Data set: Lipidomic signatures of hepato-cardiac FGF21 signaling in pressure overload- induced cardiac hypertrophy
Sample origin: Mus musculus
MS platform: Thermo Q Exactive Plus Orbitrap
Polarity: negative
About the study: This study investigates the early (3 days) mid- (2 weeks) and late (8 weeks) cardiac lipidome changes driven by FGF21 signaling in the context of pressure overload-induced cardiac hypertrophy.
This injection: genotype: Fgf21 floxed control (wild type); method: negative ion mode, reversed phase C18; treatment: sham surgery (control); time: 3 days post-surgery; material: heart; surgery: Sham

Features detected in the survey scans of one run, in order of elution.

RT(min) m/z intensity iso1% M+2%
2.08 451.039 6.9e4 - -
2.09 319.003 8.7e4 - -
2.09 365.025 6.8e4 - -
2.09 303.233 6.5e4 - -
2.09 432.162 6.4e4 - -
2.10 712.442 7.2e4 - -
2.12 256.955 8.4e4 - -
2.13 242.906 8.2e4 - -
2.16 429.174 1.6e5 33 -
2.17 554.383 9.2e4 - -
2.17 458.177 6.3e4 - -
2.18 624.389 8.5e4 - -
2.21 229.861 8.0e4 - -
2.22 212.997 6.9e4 - -
2.23 408.162 1.9e5 27 -
2.23 401.881 1.5e5 36 -
2.23 456.833 8.6e4 - -
2.23 522.139 8.1e4 - -
2.23 424.157 6.5e4 - -
2.26 161.893 6.5e4 - -
2.29 466.331 6.6e4 - -
2.33 197.856 8.6e4 - -
2.33 299.777 6.8e4 - -
2.53 300.785 9.1e4 - -
2.55 200.851 1.7e5 - -
2.56 396.219 8.5e4 - -
2.64 417.876 8.9e4 - -
2.65 173.925 8.7e4 - -
2.67 215.845 2.1e5 - -
2.68 219.832 9.5e4 - -
2.69 234.820 1.0e5 - -
2.73 287.904 1.3e5 - -
2.78 541.129 1.0e5 - -
2.86 384.162 2.6e5 16 -
2.86 498.139 8.3e4 - -
2.86 400.157 6.7e4 - -
2.88 245.004 6.6e4 - -
2.88 190.887 6.3e4 - -
2.88 212.997 6.3e4 - -
2.90 230.988 7.1e4 - -
2.91 355.020 1.2e5 - -
2.91 257.005 8.2e4 - -
2.92 405.017 1.1e5 - -
2.92 365.025 7.7e4 - -
2.92 305.023 7.6e4 - -
2.92 367.020 7.6e4 - -
2.92 377.025 6.6e4 - -
2.92 563.033 6.3e4 - -
2.93 260.899 2.1e5 - -
2.93 323.014 1.1e5 - -
2.93 387.027 9.1e4 - -
2.93 337.030 7.8e4 - -
2.93 429.037 6.8e4 - -
2.93 639.029 6.1e4 - -
2.94 415.022 9.7e4 - -
2.94 447.028 8.6e4 - -
2.94 203.857 7.4e4 - -
2.94 547.022 7.1e4 - -
2.94 517.031 6.6e4 - -
2.94 349.014 6.6e4 - -
2.96 202.858 1.1e5 - -
2.98 343.853 2.1e5 - -
2.98 314.861 1.9e5 - -
2.98 530.188 1.0e5 - -
2.98 565.715 8.7e4 - -
2.98 333.019 8.1e4 - -
2.98 455.014 7.8e4 - -
2.98 270.871 7.5e4 - -
2.98 297.868 7.3e4 - -
2.98 825.074 6.5e4 - -
2.98 527.186 6.2e4 - -
2.99 339.201 2.8e5 22 -
2.99 780.523 2.8e5 58 -
2.99 403.307 2.3e5 30 -
2.99 841.490 2.2e5 - -
2.99 332.827 2.1e5 - -
2.99 840.491 2.0e5 - -
2.99 842.492 1.9e5 - -
2.99 170.986 1.8e5 - -
2.99 490.786 1.7e5 - -
2.99 297.153 1.6e5 - -
2.99 837.491 1.5e5 - -
2.99 451.326 1.4e5 - -
2.99 313.863 1.2e5 - -
2.99 491.784 1.2e5 - -
2.99 440.224 1.2e5 - -
2.99 243.953 1.1e5 - -
2.99 298.866 1.0e5 - -
2.99 839.490 9.9e4 - -
2.99 882.552 9.6e4 60 -
2.99 383.190 9.4e4 - -
2.99 906.013 8.3e4 89 -
2.99 334.824 7.8e4 - -
2.99 379.181 7.8e4 - -
2.99 325.181 7.6e4 - -
2.99 297.163 7.6e4 - -
2.99 492.782 7.4e4 - -
2.99 311.164 7.4e4 - -
2.99 469.030 7.3e4 - -
2.99 331.829 7.2e4 - -
2.99 301.012 7.1e4 - -
2.99 575.053 7.0e4 - -
2.99 245.004 6.8e4 - -
2.99 513.188 6.8e4 - -
2.99 500.193 6.2e4 - -
3.00 514.224 2.6e5 32 -
3.00 722.600 2.1e5 - -
3.00 531.187 1.8e5 - -
3.00 525.188 1.6e5 - -
3.00 340.860 1.4e5 - -
3.00 528.187 1.3e5 - -
3.00 757.085 1.3e5 64 -
3.00 489.789 1.2e5 - -
3.00 503.192 1.2e5 - -
3.00 473.283 1.1e5 - -
3.00 340.941 1.0e5 - -
3.00 265.148 9.9e4 - -
3.00 529.185 9.8e4 - -
3.00 533.189 7.8e4 - -
3.00 479.034 7.8e4 - -
3.00 519.187 7.7e4 - -
3.00 517.186 7.3e4 - -
3.00 323.885 7.0e4 - -
3.00 356.908 6.9e4 - -
3.00 645.130 6.7e4 - -
3.00 890.557 6.5e4 - -
3.00 587.035 6.2e4 - -
3.00 683.034 6.2e4 - -
3.01 161.912 2.3e5 - -
3.01 220.887 1.5e5 - -
3.01 273.017 9.7e4 - -
3.01 222.884 8.8e4 - -
3.02 293.176 8.9e4 - -
3.02 561.037 8.4e4 - -
3.02 183.916 7.5e4 - -
3.02 577.032 6.8e4 - -
3.02 633.037 6.8e4 - -
3.02 527.015 6.5e4 - -
3.02 611.034 6.3e4 - -
3.03 199.864 1.4e5 - -
3.03 336.994 7.9e4 - -
3.03 511.040 7.5e4 - -
3.03 657.057 6.9e4 - -
3.03 593.044 6.3e4 - -
3.03 193.086 6.3e4 - -
3.03 629.025 6.2e4 - -
3.04 341.004 1.1e5 - -
3.04 437.023 9.8e4 - -
3.04 383.016 9.1e4 - -
3.04 423.008 6.8e4 - -
3.04 269.006 6.8e4 - -
3.04 505.012 6.6e4 - -
3.04 369.036 6.3e4 - -
3.04 729.056 6.2e4 - -
3.05 373.011 9.8e4 - -
3.05 419.033 7.9e4 - -
3.05 519.027 7.6e4 - -
3.05 537.018 7.0e4 - -
3.05 495.009 6.3e4 - -
3.05 621.038 6.2e4 - -
3.05 451.039 6.2e4 - -
3.06 230.988 8.9e4 - -
3.06 341.885 6.7e4 - -
3.07 245.004 6.6e4 - -
3.17 492.347 1.9e5 23 -
3.25 494.362 7.0e4 - -
3.27 839.488 2.3e5 51 17
3.30 864.541 7.8e4 - -
3.35 815.488 1.6e5 48 -
3.36 511.277 1.3e5 27 -
3.42 234.820 7.7e4 - -
3.44 425.307 6.5e4 - -
3.47 867.560 1.1e5 33 -
3.48 256.955 6.8e4 - -
3.49 245.004 6.4e4 - -
3.50 866.556 2.5e5 - -
3.50 864.541 1.4e5 53 -
3.53 882.552 1.3e5 64 -
3.53 791.488 1.3e5 56 -
3.57 624.425 2.8e5 39 -
3.57 650.442 8.7e4 38 -
3.57 230.988 6.1e4 - -
3.58 818.557 6.9e4 50 -
3.63 767.488 1.2e5 41 -
3.63 212.997 6.5e4 - -
3.64 778.505 1.2e5 54 -
3.65 794.499 6.7e4 42 -
3.65 776.488 6.6e4 64 -
3.71 230.988 6.9e4 - -
3.73 244.897 1.2e5 - -
3.73 212.997 7.3e4 - -
3.75 804.520 9.6e4 56 -
3.75 802.504 6.2e4 - -
3.77 879.505 7.0e4 67 -
3.78 245.004 7.6e4 - -
3.79 415.212 1.2e5 - -
3.80 633.438 9.5e4 - -
3.80 333.019 8.1e4 - -
3.81 222.884 3.1e5 - -
3.81 386.209 2.8e5 - -
3.81 412.193 2.0e5 22 -
3.81 230.988 8.5e4 - -
3.83 511.277 1.5e5 - -
3.83 447.028 7.5e4 - -
3.84 526.170 9.7e4 - -
3.84 337.030 8.1e4 - -
3.85 212.997 8.7e4 - -
3.86 387.027 8.4e4 - -
3.86 551.034 6.8e4 - -
3.86 324.895 6.6e4 - -
3.86 349.014 6.1e4 - -
3.88 305.023 7.4e4 - -
3.88 245.004 6.8e4 - -
3.88 230.988 6.5e4 - -
3.89 855.504 7.7e4 55 -
3.89 409.206 7.3e4 - -
3.90 822.531 7.0e4 - -
3.91 870.531 2.7e5 52 21
3.92 806.536 7.1e4 - -
4.02 300.785 8.8e4 - -
4.02 762.509 7.2e4 64 -
4.05 882.552 6.5e4 - -
4.06 662.465 8.2e4 38 -
4.08 793.504 2.6e5 - -
4.08 638.441 6.5e4 - -
4.10 197.856 9.7e4 - -
4.10 299.777 6.6e4 - -
4.11 794.508 1.2e5 - -
4.12 782.478 2.5e5 44 13
4.12 867.520 1.9e5 56 -
4.14 843.519 1.7e5 54 18
4.16 854.499 1.4e5 - -
4.17 819.520 2.4e5 53 -
4.19 217.878 1.0e5 - -
4.19 905.520 8.7e4 72 -
4.20 220.887 1.4e5 - -
4.20 222.884 9.7e4 - -
4.23 764.467 7.0e4 46 -
4.27 200.851 1.8e5 - -
4.29 846.530 3.1e5 52 15
4.35 417.876 8.4e4 - -
4.39 830.499 1.4e5 83 33
4.41 894.589 1.3e5 47 -
4.42 855.504 2.1e5 - -
4.42 892.572 7.4e4 66 -
4.45 910.583 8.6e4 62 -
4.46 190.858 8.4e4 - -
4.46 869.536 6.8e4 - -
4.47 212.997 7.4e4 - -
4.48 817.504 1.7e5 48 -
4.48 283.782 8.9e4 - -
4.48 793.504 7.1e4 65 -
4.49 349.817 1.1e5 - -
4.50 856.513 1.3e5 - -
4.51 1021.476 1.2e5 59 32
4.51 230.988 7.3e4 - -
4.51 907.536 7.0e4 - -
4.51 305.003 7.0e4 - -
4.52 229.861 1.2e5 - -
4.53 821.591 1.0e5 52 -
4.54 212.997 8.0e4 - -
4.54 245.004 7.9e4 - -
4.55 795.520 1.0e5 - -
4.55 446.804 7.2e4 - -
4.56 772.514 7.8e4 44 -
4.57 287.904 2.0e5 - -
4.57 219.832 1.6e5 - -
4.57 717.472 9.2e4 36 -
4.57 882.551 8.6e4 50 -
4.58 243.899 1.1e5 - -
4.58 758.478 7.6e4 41 -
4.58 806.499 6.5e4 - -
4.60 230.988 6.7e4 - -
4.64 300.785 6.2e4 - -
4.65 806.536 1.9e5 - -
4.66 652.457 2.6e5 36 -
4.68 804.520 1.5e5 43 -
4.68 277.875 9.8e4 - -
4.68 807.539 9.7e4 35 -
4.69 227.907 7.8e4 - -
4.70 832.515 9.3e4 54 -
4.72 743.488 1.1e5 53 -
4.73 367.004 7.0e4 - -
4.74 322.798 9.2e4 - -
4.74 216.845 9.1e4 - -
4.74 243.914 7.4e4 - -
4.74 230.988 6.9e4 - -
4.75 210.916 7.6e4 - -
4.75 884.419 7.5e4 - -
4.76 860.546 1.3e5 70 -
4.76 212.997 9.0e4 - -
4.76 938.593 7.6e4 - -
4.76 541.031 7.3e4 - -
4.76 1070.492 6.7e4 - -
4.77 933.423 2.0e5 54 -
4.77 1071.491 1.1e5 80 -
4.77 281.006 7.5e4 - -
4.78 798.530 2.7e5 46 -
4.78 332.827 2.0e5 - -
4.78 259.001 1.9e5 - -
4.78 525.019 6.3e4 - -
4.79 301.956 1.5e5 - -
4.79 212.997 9.6e4 - -
4.79 245.004 9.4e4 - -
4.80 334.824 8.1e4 - -
4.80 762.509 7.8e4 - -
4.80 932.425 6.4e4 - -
4.81 413.006 7.1e4 - -
4.81 324.795 6.3e4 - -
4.82 245.004 6.7e4 - -
4.84 280.986 6.6e4 - -
4.86 734.478 6.7e4 - -
4.87 834.531 1.7e5 60 -
4.87 183.855 8.2e4 - -
4.90 825.540 9.0e4 - -
4.90 795.519 8.1e4 - -
4.90 245.004 7.9e4 - -
4.92 971.460 1.2e5 56 -
4.93 984.444 8.5e4 - -
4.93 230.988 8.5e4 - -
4.93 970.461 6.7e4 - -
4.94 240.990 7.3e4 - -
4.94 349.030 6.8e4 - -
4.97 722.499 8.0e4 - -
5.00 856.551 1.7e5 48 -
5.01 821.535 1.0e5 - -
5.01 973.476 8.0e4 64 -
5.01 204.989 7.9e4 - -
5.04 827.555 1.1e5 - -
5.05 212.997 1.0e5 - -
5.05 298.866 6.9e4 - -
5.06 359.846 1.5e5 - -
5.06 373.011 1.4e5 - -
5.06 205.009 9.6e4 - -
5.07 220.887 1.9e5 - -
5.07 308.998 9.4e4 - -
5.07 804.499 8.6e4 48 -
5.07 392.839 7.2e4 - -
5.09 772.494 1.3e5 47 -
5.09 788.525 9.8e4 - -
5.09 358.848 7.8e4 - -
5.09 397.031 7.1e4 - -
5.09 693.038 6.4e4 - -
5.09 365.005 6.3e4 - -
5.10 1047.492 7.5e4 - -
5.10 336.993 7.4e4 - -
5.11 226.994 1.5e5 - -
5.11 314.861 1.1e5 - -
5.11 749.546 8.9e4 - -
5.11 244.985 7.2e4 - -
5.11 277.011 6.3e4 - -
5.11 411.010 6.2e4 - -
5.12 245.004 9.9e4 - -
5.12 778.504 7.3e4 - -
5.13 359.014 6.2e4 - -
5.14 860.546 2.1e5 59 -
5.15 341.004 1.4e5 - -
5.15 343.853 1.2e5 - -
5.15 271.001 7.1e4 - -
5.16 341.858 2.5e5 - -
5.16 816.520 1.5e5 43 -
5.16 996.477 1.1e5 - -
5.16 962.523 9.7e4 71 -
5.16 858.566 9.6e4 57 -
5.16 289.012 9.4e4 - -
5.16 182.986 6.6e4 - -
5.17 806.499 3.0e5 56 15
5.17 997.476 2.0e5 60 27
5.17 748.514 1.1e5 49 -
5.17 212.997 9.4e4 - -
5.17 180.972 8.8e4 - -
5.17 187.106 8.7e4 - -
5.17 222.884 8.6e4 - -
5.17 459.028 6.6e4 - -
5.17 195.006 6.2e4 - -
5.18 786.509 2.0e5 51 -
5.18 916.534 9.3e4 - -
5.19 176.997 1.0e5 - -
5.19 230.988 8.4e4 - -
5.20 794.535 8.3e4 49 -
5.23 192.988 1.1e5 - -
5.23 238.995 8.6e4 - -
5.23 190.993 8.1e4 - -
5.23 252.991 6.2e4 - -
5.25 245.004 8.9e4 - -
5.25 960.443 8.9e4 68 -
5.26 347.014 6.7e4 - -
5.28 218.988 1.5e5 - -
5.28 186.998 1.1e5 - -
5.28 319.003 8.4e4 - -
5.28 862.561 7.2e4 - -
5.28 451.003 6.8e4 - -
5.28 230.988 6.7e4 - -
5.29 164.996 7.3e4 - -
5.30 241.010 1.9e5 - -
5.30 340.860 1.3e5 - -
5.30 405.017 1.2e5 - -
5.30 497.024 1.2e5 - -
5.30 487.020 1.1e5 - -
5.30 267.006 1.1e5 - -
